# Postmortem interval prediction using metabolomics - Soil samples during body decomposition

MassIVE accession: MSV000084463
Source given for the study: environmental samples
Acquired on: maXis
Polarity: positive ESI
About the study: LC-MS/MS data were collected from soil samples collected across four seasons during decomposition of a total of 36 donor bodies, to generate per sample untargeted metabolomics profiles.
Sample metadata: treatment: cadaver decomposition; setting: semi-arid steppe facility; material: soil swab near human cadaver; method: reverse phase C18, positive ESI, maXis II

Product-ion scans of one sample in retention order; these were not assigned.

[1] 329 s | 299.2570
(96.087, 39)  (97.107, 50)  (123.108, 40)
(139.113, 45)  (141.133, 33)  (147.085, 43)
(150.125, 52)  (151.115, 50)  (161.133, 29)
(165.126, 36)  (169.077, 42)  (169.152, 40)
(181.151, 52)  (182.121, 49)  (189.166, 33)
(199.151, 56)  (229.759, 40)  (235.187, 29)
(235.239, 37)  (250.982, 39)  (254.240, 38)
(255.196, 37)  (257.148, 41)  (258.086, 46)
(263.225, 47)  (264.246, 60)  (267.014, 33)
(267.990, 30)  (268.018, 30)  (279.232, 100)
(280.196, 70)  (280.233, 43)  (281.252, 97)
(282.252, 36)  (283.049, 38)  (283.234, 31)

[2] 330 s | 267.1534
(85.086, 9)  (93.073, 13)  (107.091, 10)
(147.117, 7)  (158.131, 15)  (185.141, 12)
(193.131, 15)  (226.988, 11)  (233.188, 9)
(249.186, 11)  (250.091, 11)  (263.087, 11)
(265.175, 6)  (267.153, 100)

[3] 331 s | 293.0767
(141.067, 2)  (147.078, 5)  (248.143, 5)
(253.185, 3)  (270.064, 4)  (275.192, 5)
(277.216, 3)  (286.036, 3)  (291.158, 3)
(291.199, 4)  (293.078, 100)

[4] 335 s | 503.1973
(105.035, 10)  (127.035, 13)  (129.082, 10)
(135.111, 11)  (149.061, 100)  (159.042, 9)
(175.137, 13)  (185.073, 9)  (187.130, 9)
(191.180, 8)  (193.080, 14)  (195.179, 12)
(233.054, 12)  (233.084, 12)  (235.065, 11)
(237.151, 12)  (253.152, 9)  (261.108, 13)
(263.129, 14)  (275.190, 11)  (287.118, 9)
(287.204, 10)  (292.109, 10)  (293.102, 32)
(294.103, 8)  (307.269, 8)  (316.233, 10)
(329.140, 10)  (337.104, 22)  (337.135, 23)
(348.139, 8)  (376.225, 9)  (401.257, 12)
(427.328, 15)  (488.332, 8)  (501.304, 15)

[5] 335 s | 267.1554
(111.082, 14)  (117.086, 7)  (179.094, 15)
(206.202, 16)  (209.117, 14)  (215.183, 11)
(248.170, 3)  (249.102, 13)  (249.155, 21)
(249.187, 13)  (250.147, 7)  (267.156, 100)

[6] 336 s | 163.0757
(95.090, 14)  (105.037, 14)  (163.078, 100)

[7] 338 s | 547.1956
(155.108, 5)  (193.159, 5)  (226.117, 4)
(233.075, 16)  (234.079, 9)  (241.129, 4)
(253.147, 8)  (254.152, 7)  (257.973, 4)
(264.016, 4)  (265.165, 4)  (279.193, 4)
(289.125, 4)  (291.183, 4)  (317.187, 7)
(325.232, 4)  (333.134, 8)  (334.111, 5)
(336.087, 4)  (337.007, 7)  (337.037, 10)
(337.105, 100)  (338.107, 21)  (367.204, 5)
(383.177, 5)  (434.738, 5)  (545.175, 13)
(545.346, 17)

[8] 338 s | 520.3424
(117.080, 12)  (149.058, 12)  (163.076, 32)
(184.069, 91)  (185.073, 12)  (185.109, 9)
(186.089, 11)  (187.068, 9)  (189.118, 12)
(190.123, 11)  (221.127, 12)  (227.926, 10)
(241.116, 9)  (245.006, 12)  (253.134, 10)
(258.116, 10)  (261.114, 9)  (265.159, 10)
(283.147, 10)  (291.201, 21)  (293.207, 8)
(307.212, 12)  (313.275, 10)  (337.106, 9)
(357.150, 9)  (365.144, 9)  (371.218, 9)
(388.134, 9)  (454.924, 10)  (483.280, 9)
(501.316, 14)  (502.297, 14)  (502.333, 13)
(503.336, 10)  (518.315, 13)  (520.337, 100)

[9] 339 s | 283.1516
(97.102, 7)  (107.090, 9)  (127.112, 8)
(129.095, 5)  (167.133, 8)  (172.118, 7)
(176.993, 6)  (191.185, 3)  (193.139, 6)
(204.994, 6)  (208.110, 3)  (221.190, 7)
(237.115, 6)  (247.257, 3)  (249.188, 5)
(249.924, 3)  (265.254, 9)  (266.261, 6)
(281.146, 7)  (281.218, 7)  (281.252, 8)
(283.150, 100)

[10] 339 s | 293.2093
(101.021, 29)  (127.102, 31)  (127.119, 40)
(160.085, 48)  (160.987, 26)  (165.056, 33)
(172.086, 34)  (175.110, 32)  (179.086, 27)
(192.103, 22)  (195.132, 36)  (209.111, 16)
(211.087, 40)  (214.996, 29)  (219.137, 23)
(233.066, 38)  (237.116, 42)  (247.202, 21)
(251.125, 34)  (253.115, 28)  (253.151, 49)
(254.109, 36)  (254.129, 26)  (256.739, 17)
(259.175, 23)  (267.055, 37)  (267.282, 26)
(273.133, 17)  (273.185, 42)  (275.202, 30)
(277.224, 24)  (278.095, 25)  (284.967, 36)
(290.075, 27)  (291.179, 75)  (291.196, 100)

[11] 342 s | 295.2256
(76.996, 22)  (133.102, 31)  (165.140, 19)
(180.067, 24)  (207.142, 11)  (231.131, 28)
(243.201, 8)  (248.042, 22)  (249.991, 7)
(252.152, 20)  (253.136, 36)  (277.167, 11)
(277.186, 16)  (277.226, 41)  (279.152, 27)
(279.228, 100)  (279.272, 7)  (293.149, 59)
(293.203, 53)

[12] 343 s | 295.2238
(106.026, 23)  (111.002, 24)  (111.086, 14)
(121.103, 18)  (123.078, 21)  (136.112, 18)
(151.081, 14)  (153.123, 16)  (163.083, 12)
(167.139, 8)  (177.135, 20)  (179.148, 17)
(180.154, 15)  (219.174, 27)  (219.196, 11)
(220.176, 14)  (223.171, 19)  (226.935, 18)
(253.150, 13)  (255.208, 13)  (259.185, 16)
(261.186, 24)  (265.164, 14)  (275.143, 18)
(275.204, 25)  (277.209, 100)  (279.215, 24)
(279.252, 13)  (286.066, 15)  (291.180, 7)
(293.171, 39)  (293.206, 35)

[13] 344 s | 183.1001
(123.121, 9)  (131.975, 7)  (170.035, 13)
(183.103, 100)

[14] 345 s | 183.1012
(99.090, 19)  (123.042, 16)  (130.972, 23)
(159.982, 12)  (161.101, 14)  (165.091, 15)
(165.829, 5)  (183.103, 100)

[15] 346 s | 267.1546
(109.097, 14)  (121.082, 14)  (154.103, 21)
(205.187, 7)  (209.124, 8)  (215.186, 11)
(223.216, 12)  (233.200, 16)  (249.092, 6)
(249.130, 9)  (249.216, 16)  (250.189, 15)
(251.150, 3)  (251.193, 37)  (256.943, 11)
(264.865, 6)  (265.085, 12)  (265.141, 13)
(267.151, 100)

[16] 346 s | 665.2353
(109.063, 6)  (145.009, 8)  (167.098, 6)
(177.075, 6)  (183.102, 7)  (195.143, 6)
(213.153, 6)  (292.138, 8)  (315.040, 6)
(336.184, 5)  (337.106, 100)  (338.085, 13)
(338.116, 9)  (339.100, 7)  (346.408, 7)
(347.099, 6)  (349.232, 12)  (350.192, 7)
(351.117, 51)  (351.219, 11)  (352.061, 6)
(352.127, 17)  (353.068, 13)  (353.120, 11)
(353.182, 5)  (355.290, 8)  (365.131, 6)
(378.112, 8)  (395.029, 9)  (425.121, 6)
(459.272, 6)  (605.328, 9)  (644.364, 6)
(662.386, 6)  (663.379, 10)  (663.425, 15)

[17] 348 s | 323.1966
(90.977, 7)  (136.998, 40)  (137.161, 4)
(155.013, 15)  (173.087, 10)  (193.041, 5)
(193.059, 5)  (209.156, 8)  (211.018, 6)
(211.066, 32)  (212.074, 7)  (234.091, 6)
(238.254, 6)  (245.228, 7)  (249.082, 5)
(249.100, 6)  (249.128, 4)  (255.131, 6)
(258.135, 6)  (266.260, 6)  (267.129, 38)
(273.183, 2)  (281.170, 7)  (289.700, 2)
(300.131, 5)  (303.043, 2)  (303.182, 6)
(305.168, 5)  (307.224, 4)  (307.261, 8)
(321.151, 6)  (321.175, 11)  (321.229, 13)
(323.193, 100)

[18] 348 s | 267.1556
(98.985, 40)  (151.113, 10)  (154.990, 9)
(155.041, 6)  (165.133, 6)  (181.146, 5)
(211.102, 7)  (220.206, 7)  (233.157, 5)
(249.152, 6)  (249.181, 6)  (251.158, 6)
(251.187, 9)  (265.246, 4)  (267.157, 100)

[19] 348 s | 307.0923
(91.053, 4)  (105.003, 3)  (105.017, 4)
(105.033, 3)  (149.063, 4)  (163.053, 7)
(163.078, 13)  (164.073, 8)  (179.138, 3)
(200.077, 1)  (210.109, 3)  (227.059, 5)
(231.089, 3)  (237.189, 5)  (245.193, 2)
(255.151, 2)  (263.190, 2)  (265.130, 3)
(271.211, 3)  (288.196, 2)  (289.213, 2)
(290.353, 4)  (291.197, 18)  (292.874, 1)
(305.149, 3)  (305.181, 2)  (307.090, 100)

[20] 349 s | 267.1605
(105.067, 83)  (157.125, 75)  (177.076, 91)
(183.139, 86)  (207.207, 100)  (211.111, 83)
(212.115, 72)  (223.178, 74)  (244.914, 82)
(251.172, 75)  (264.760, 40)

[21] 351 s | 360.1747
(105.035, 9)  (125.132, 11)  (163.077, 100)
(175.092, 6)  (181.120, 9)  (183.108, 8)
(198.133, 7)  (205.089, 8)  (243.082, 9)
(263.252, 5)  (265.230, 9)  (267.207, 5)
(288.254, 7)  (303.120, 7)  (315.126, 9)
(317.290, 10)  (323.216, 6)  (326.265, 10)
(358.279, 6)

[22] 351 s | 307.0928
(91.060, 63)  (137.139, 100)  (143.068, 62)
(178.117, 79)  (207.079, 63)  (245.091, 50)
(247.147, 58)  (247.169, 38)  (249.181, 45)
(265.068, 62)  (265.093, 45)  (283.007, 44)
(287.211, 54)  (291.191, 90)  (301.127, 32)
(305.137, 82)  (305.164, 83)  (305.205, 81)

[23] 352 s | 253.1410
(95.085, 55)  (100.082, 69)  (105.055, 40)
(109.064, 100)  (113.127, 76)  (125.096, 61)
(127.100, 79)  (141.092, 89)  (143.077, 67)
(167.124, 46)  (169.164, 52)  (193.192, 61)
(217.193, 49)  (219.217, 53)  (225.120, 49)
(237.203, 95)  (237.220, 74)  (248.993, 31)
(251.087, 44)  (251.125, 74)

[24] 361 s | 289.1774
(96.092, 81)  (123.115, 83)  (128.151, 97)
(135.117, 77)  (153.123, 87)  (155.107, 69)
(165.089, 51)  (171.138, 63)  (190.126, 67)
(219.209, 100)  (223.101, 94)  (227.196, 51)
(255.227, 99)  (256.237, 60)  (269.194, 71)
(271.232, 77)  (273.227, 24)  (285.128, 67)
(287.138, 87)

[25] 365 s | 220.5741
(105.033, 23)  (106.033, 38)  (163.076, 100)
(163.181, 8)  (164.075, 19)  (197.012, 10)
(215.124, 5)

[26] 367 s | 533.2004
(105.035, 49)  (106.038, 6)  (149.059, 7)
(160.994, 18)  (163.074, 100)  (164.077, 18)
(197.014, 6)  (261.081, 5)  (295.086, 5)
(319.051, 8)  (362.128, 41)  (363.133, 10)
(381.102, 13)  (399.110, 21)  (400.119, 5)
(401.117, 4)  (503.037, 4)  (503.133, 58)
(504.141, 17)  (505.140, 6)  (521.150, 14)

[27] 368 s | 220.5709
(105.025, 56)  (105.032, 67)  (163.033, 40)
(163.073, 100)  (197.010, 34)  (199.128, 5)
(204.065, 18)

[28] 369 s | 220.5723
(163.075, 100)  (165.987, 20)  (176.109, 20)
(197.014, 12)  (203.189, 12)  (209.075, 17)

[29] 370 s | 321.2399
(111.084, 2)  (169.091, 3)  (181.153, 2)
(184.074, 3)  (217.748, 4)  (223.160, 2)
(231.091, 3)  (241.087, 3)  (243.112, 6)
(244.124, 13)  (245.118, 5)  (261.103, 2)
(263.161, 3)  (263.199, 4)  (263.228, 5)
(281.227, 5)  (281.253, 4)  (301.273, 2)
(303.182, 2)  (303.217, 8)  (304.220, 3)
(319.179, 3)  (319.225, 2)  (321.237, 100)

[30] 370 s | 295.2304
(95.051, 10)  (117.071, 8)  (122.112, 5)
(127.089, 5)  (135.085, 5)  (139.116, 6)
(154.134, 5)  (161.131, 4)  (171.101, 15)
(173.124, 7)  (175.148, 5)  (177.130, 8)
(189.123, 4)  (193.166, 5)  (217.195, 4)
(221.156, 5)  (223.133, 5)  (223.178, 6)
(233.213, 5)  (235.210, 4)  (241.199, 5)
(249.206, 6)  (259.199, 5)  (260.194, 4)
(277.162, 13)  (277.217, 100)  (278.217, 21)
(293.211, 8)  (295.230, 30)

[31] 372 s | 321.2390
(85.099, 2)  (97.096, 3)  (123.098, 2)
(141.076, 2)  (153.108, 1)  (169.194, 2)
(179.169, 2)  (195.051, 1)  (201.105, 2)
(237.173, 1)  (243.102, 3)  (244.113, 6)
(245.116, 3)  (255.038, 2)  (281.252, 2)
(291.204, 2)  (292.016, 3)  (303.210, 1)
(304.288, 1)  (319.036, 1)  (319.156, 2)
(319.231, 4)  (321.238, 100)

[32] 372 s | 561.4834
(95.088, 3)  (96.089, 4)  (97.070, 4)
(97.104, 4)  (136.085, 3)  (165.124, 3)
(179.176, 3)  (201.161, 3)  (202.099, 4)
(213.171, 4)  (219.153, 4)  (219.218, 4)
(223.161, 4)  (233.211, 5)  (247.123, 4)
(261.109, 6)  (307.245, 6)  (317.220, 3)
(320.265, 4)  (321.259, 4)  (322.273, 8)
(366.140, 5)  (381.307, 4)  (391.357, 4)
(403.338, 4)  (417.388, 3)  (427.331, 4)
(432.389, 4)  (449.367, 4)  (516.342, 4)
(525.463, 6)  (543.476, 5)  (544.440, 5)
(558.331, 3)  (559.343, 8)  (561.489, 100)

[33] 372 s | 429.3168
(96.072, 5)  (99.113, 6)  (142.061, 4)
(149.135, 3)  (157.100, 6)  (169.032, 7)
(187.156, 4)  (203.181, 4)  (207.060, 2)
(215.137, 7)  (252.189, 5)  (257.118, 6)
(263.156, 4)  (296.288, 3)  (311.242, 3)
(311.273, 4)  (373.308, 4)  (382.315, 6)
(386.221, 4)  (395.292, 4)  (400.311, 2)
(403.322, 3)  (410.319, 3)  (411.013, 5)
(411.310, 4)  (411.373, 3)  (411.405, 4)
(412.323, 4)  (413.192, 2)  (413.241, 4)
(413.330, 8)  (427.221, 3)  (427.266, 2)
(427.302, 14)  (429.320, 100)

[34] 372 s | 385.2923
(93.074, 5)  (128.028, 5)  (161.132, 4)
(170.041, 5)  (177.096, 6)  (177.132, 6)
(221.153, 5)  (238.162, 4)  (238.221, 5)
(278.212, 7)  (299.259, 5)  (318.927, 4)
(323.214, 4)  (323.264, 5)  (330.151, 4)
(333.285, 3)  (337.183, 4)  (343.207, 4)
(350.360, 4)  (355.167, 4)  (356.218, 6)
(365.239, 5)  (368.148, 4)  (383.051, 4)
(383.208, 4)  (383.237, 9)  (383.279, 6)
(383.336, 5)  (385.287, 100)

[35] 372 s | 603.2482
(121.066, 4)  (128.985, 4)  (213.148, 5)
(261.109, 27)  (265.141, 4)  (321.235, 8)
(365.134, 100)  (366.134, 23)  (367.141, 6)
(600.400, 4)  (601.332, 4)

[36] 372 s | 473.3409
(75.925, 4)  (125.086, 4)  (133.077, 5)
(161.002, 4)  (165.104, 4)  (177.132, 6)
(183.119, 5)  (183.139, 6)  (195.102, 5)
(201.087, 5)  (216.182, 4)  (233.079, 5)
(236.140, 6)  (237.132, 5)  (261.105, 6)
(263.184, 5)  (277.159, 4)  (279.230, 4)
(292.155, 5)  (295.219, 6)  (309.182, 5)
(313.217, 5)  (337.061, 4)  (342.220, 5)
(387.312, 5)  (428.341, 5)  (429.378, 4)
(453.181, 4)  (454.308, 5)  (457.348, 6)
(470.211, 6)  (470.313, 6)  (471.081, 4)
(471.244, 7)  (471.319, 26)  (473.340, 100)

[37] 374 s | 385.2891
(99.080, 3)  (109.104, 4)  (140.042, 4)
(177.089, 5)  (185.069, 4)  (221.150, 3)
(225.174, 3)  (260.122, 2)  (263.120, 2)
(274.191, 3)  (277.139, 2)  (282.066, 2)
(301.085, 3)  (305.112, 3)  (308.232, 3)
(323.269, 5)  (331.270, 3)  (355.232, 2)
(363.216, 1)  (369.237, 2)  (383.272, 4)
(383.313, 2)  (385.292, 100)

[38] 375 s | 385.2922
(101.076, 2)  (259.121, 1)  (262.174, 1)
(319.188, 2)  (319.732, 1)  (337.224, 2)
(340.262, 1)  (345.186, 2)  (347.224, 2)
(359.227, 1)  (367.283, 2)  (370.289, 1)
(377.326, 1)  (383.134, 2)  (383.198, 5)
(383.235, 3)  (383.286, 2)  (385.289, 100)

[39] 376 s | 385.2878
(99.047, 1)  (178.996, 1)  (187.141, 2)
(191.104, 1)  (192.180, 1)  (223.093, 1)
(229.181, 1)  (236.157, 1)  (260.228, 1)
(290.196, 1)  (294.211, 2)  (299.044, 1)
(317.164, 1)  (342.225, 2)  (345.200, 1)
(366.243, 1)  (369.305, 1)  (372.742, 1)
(383.106, 3)  (383.201, 14)  (383.284, 2)
(385.291, 100)

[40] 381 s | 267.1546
(109.106, 82)  (111.107, 100)  (133.101, 74)
(141.137, 78)  (209.081, 65)  (211.062, 64)
(215.033, 96)  (221.163, 46)  (235.190, 66)
(248.252, 89)  (249.081, 59)  (249.112, 47)
(249.157, 81)  (251.199, 65)  (264.791, 28)
